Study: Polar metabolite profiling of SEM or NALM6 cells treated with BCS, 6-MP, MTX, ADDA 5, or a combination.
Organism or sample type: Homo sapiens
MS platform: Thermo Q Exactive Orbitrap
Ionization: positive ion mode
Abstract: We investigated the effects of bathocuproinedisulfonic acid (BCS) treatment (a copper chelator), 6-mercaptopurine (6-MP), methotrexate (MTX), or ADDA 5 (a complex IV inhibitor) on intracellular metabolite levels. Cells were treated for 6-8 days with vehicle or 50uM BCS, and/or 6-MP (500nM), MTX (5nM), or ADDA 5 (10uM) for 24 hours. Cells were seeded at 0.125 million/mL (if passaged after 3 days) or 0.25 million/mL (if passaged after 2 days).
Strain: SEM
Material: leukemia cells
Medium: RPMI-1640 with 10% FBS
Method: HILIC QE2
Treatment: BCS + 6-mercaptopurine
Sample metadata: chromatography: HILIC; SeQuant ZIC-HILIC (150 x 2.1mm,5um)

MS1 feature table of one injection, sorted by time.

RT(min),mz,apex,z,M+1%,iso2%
7.57,103.087,1.5e6,-,-,-
7.57,128.118,1.4e6,-,-,-
7.57,140.118,1.4e5,-,-,-
7.60,155.129,2.1e5,-,-,-
7.62,202.071,1.3e6,-,-,-
7.62,132.066,4.7e5,-,-,-
7.62,150.076,4.6e5,-,-,-
7.62,134.071,1.6e5,-,-,-
7.62,389.119,1.4e5,-,-,-
7.62,135.080,1.4e5,-,-,-
7.62,399.146,1.3e5,-,-,-
7.62,152.017,1.3e5,-,-,-
7.65,153.066,1.6e6,-,-,-
7.65,319.064,3.5e5,-,-,-
7.65,304.085,1.8e5,-,-,-
7.65,428.093,1.7e5,-,-,-
7.67,201.051,1.1e6,-,-,-
7.67,182.092,2.3e5,-,-,-
7.67,233.113,2.0e5,-,-,-
7.67,198.076,1.5e5,-,-,-
7.70,100.063,6.8e5,-,-,-
7.70,111.067,5.8e5,-,-,-
7.70,98.048,3.5e5,-,-,-
7.70,129.102,3.2e5,-,-,-
7.70,124.051,2.5e5,-,-,-
7.70,168.113,2.3e5,-,-,-
7.70,114.103,2.2e5,-,-,-
7.70,160.133,1.5e5,-,-,-
7.70,124.124,1.3e5,-,-,-
7.72,414.006,9.7e5,-,-,-
7.72,124.100,4.6e5,-,-,-
7.72,148.097,3.9e5,-,-,-
7.72,418.961,3.5e5,-,-,-
7.72,215.103,2.5e5,-,-,-
7.72,180.087,1.9e5,-,-,-
7.72,202.119,1.6e5,-,-,-
7.75,128.118,1.2e6,-,-,-
7.80,318.079,1.5e6,1,10,-
7.80,430.091,1.1e6,-,-,-
7.80,260.076,1.1e6,-,-,-
